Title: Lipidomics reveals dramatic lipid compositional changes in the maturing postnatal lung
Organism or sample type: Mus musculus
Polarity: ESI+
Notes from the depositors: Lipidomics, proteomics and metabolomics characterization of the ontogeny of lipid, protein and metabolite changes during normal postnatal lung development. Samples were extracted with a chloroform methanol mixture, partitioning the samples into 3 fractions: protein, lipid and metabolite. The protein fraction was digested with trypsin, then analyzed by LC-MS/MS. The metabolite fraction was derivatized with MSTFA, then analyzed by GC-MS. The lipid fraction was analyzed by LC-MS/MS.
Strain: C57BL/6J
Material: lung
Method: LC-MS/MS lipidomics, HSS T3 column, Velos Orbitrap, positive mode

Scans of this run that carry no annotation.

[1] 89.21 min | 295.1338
Ion m/z	Relative
278.1735	0.153
277.1638	1.000
259.2745	0.106
253.1689	0.176
238.2334	0.273
237.0884	0.888
235.1123	0.240
223.0926	0.159
222.1837	0.132
221.1231	0.105

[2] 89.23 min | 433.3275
Ion m/z	Relative
210.9488	0.139
208.9516	0.102
149.0224	0.246
98.9837	1.000

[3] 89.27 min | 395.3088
Ion m/z	Relative
378.3381	0.294
377.2714	1.000
359.3043	0.121
338.2645	0.142
337.1829	0.143
336.2263	0.095
335.2498	0.325
321.2421	0.158
313.1760	0.136
109.1065	0.089

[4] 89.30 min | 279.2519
Ion m/z	Relative
279.2548	0.831
236.2106	0.787
222.1952	0.568
207.1842	0.579
164.1423	1.000
153.1377	0.236
150.1267	0.354
139.1222	0.286
138.1269	0.350
124.1114	0.819

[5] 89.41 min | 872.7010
Ion m/z	Relative
855.7980	0.299
854.7056	0.069
837.8060	0.047
601.5844	0.055
599.5402	0.181
577.5879	0.041
575.5148	0.159
573.6058	0.057
551.5790	0.068
184.0117	1.000

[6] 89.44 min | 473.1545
Ion m/z	Relative
417.2167	0.067
361.1539	0.199
305.0912	0.081
267.1175	0.042
237.0812	0.117
195.0346	1.000
181.0831	0.037
123.0405	0.042
116.9673	0.404
103.0748	0.087

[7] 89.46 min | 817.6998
Ion m/z	Relative
800.8892	0.039
799.7981	0.249
775.6208	0.045
759.5618	0.057
758.5359	0.042
677.6454	0.073
676.5457	0.046
186.0251	0.054
185.0168	0.142
184.0298	1.000

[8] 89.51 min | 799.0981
Ion m/z	Relative
781.7031	0.934
780.6610	0.299
756.5020	0.545
755.4471	1.000
740.6304	0.663
739.6146	0.777
658.6865	0.275
657.5802	0.549
411.0583	0.306
184.0919	0.889

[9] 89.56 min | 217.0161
Ion m/z	Relative
200.2011	0.136
185.0573	0.107
183.0168	0.095
175.0795	0.109
173.1256	0.210
159.0039	0.169
158.0350	1.000
157.0993	0.481
155.1454	0.119
133.0679	0.090

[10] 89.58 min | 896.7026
Ion m/z	Relative
879.7599	1.000
878.8333	0.130
837.6747	0.799
836.6650	0.177
811.6581	0.307
623.4828	0.186
599.5482	0.381
575.6140	0.159
551.5093	0.648
184.0669	0.283

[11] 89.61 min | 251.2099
Ion m/z	Relative
234.2597	0.248
233.1324	0.402
194.0831	0.449
193.1099	0.161
191.1309	0.395
180.1461	0.135
179.1234	0.178
154.0823	1.000
139.1038	0.205
124.0516	0.205

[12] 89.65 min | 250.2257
Ion m/z	Relative
233.2498	0.090
232.2091	0.282
193.1323	0.569
191.1384	0.071
190.1030	0.356
179.2183	0.402
178.1497	0.424
140.0618	0.253
138.9094	0.063
138.0899	1.000

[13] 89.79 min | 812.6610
Ion m/z	Relative
795.7965	0.081
794.8162	0.340
754.5406	0.128
753.5973	0.581
752.6200	0.074
728.5505	0.280
671.6471	0.087
627.6379	0.126
185.0379	0.114
184.0253	1.000

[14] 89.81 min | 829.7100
Ion m/z	Relative
812.3730	0.054
811.7179	0.451
771.5414	0.095
770.4843	0.248
769.6835	0.094
744.9802	0.060
688.6184	0.083
573.5062	0.043
369.3067	0.040
183.9598	1.000

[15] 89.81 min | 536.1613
Ion m/z	Relative
476.8672	0.407
417.8542	0.210
415.0343	0.462
359.0257	0.150
344.9742	0.128
299.0599	1.000
281.0494	0.489
221.0829	0.085
167.0543	0.140
149.0439	0.332

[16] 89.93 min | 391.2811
Ion m/z	Relative
374.3600	0.056
373.3376	0.081
355.2124	0.027
331.2460	0.042
279.1136	0.964
261.1405	0.195
167.0659	0.251
148.9859	1.000
113.0826	0.333
71.0918	0.170

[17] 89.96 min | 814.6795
Ion m/z	Relative
797.7528	0.062
796.7119	0.319
771.5063	0.082
756.5222	0.093
755.5662	0.063
729.5201	0.087
673.6415	0.125
629.5654	0.057
185.0020	0.148
183.9908	1.000

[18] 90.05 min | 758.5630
Ion m/z	Relative
740.7386	0.108
740.0895	0.053
699.5015	0.273
698.6843	0.064
575.6241	0.076
503.0401	0.102
429.1476	0.055
341.0501	0.046
281.0110	0.122
184.0124	1.000

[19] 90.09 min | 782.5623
Ion m/z	Relative
764.7794	0.034
724.5085	0.139
723.4932	1.000
722.4639	0.033
641.6470	0.072
599.4855	0.157
588.0721	0.025
537.5660	0.039
523.4720	0.034
183.9492	0.353

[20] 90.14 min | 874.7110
Ion m/z	Relative
857.8408	0.604
856.6824	0.093
839.8544	0.097
601.4941	1.000
600.6290	0.081
577.5269	0.517
575.5408	0.657
551.5094	0.103
185.1017	0.078
183.9874	0.332
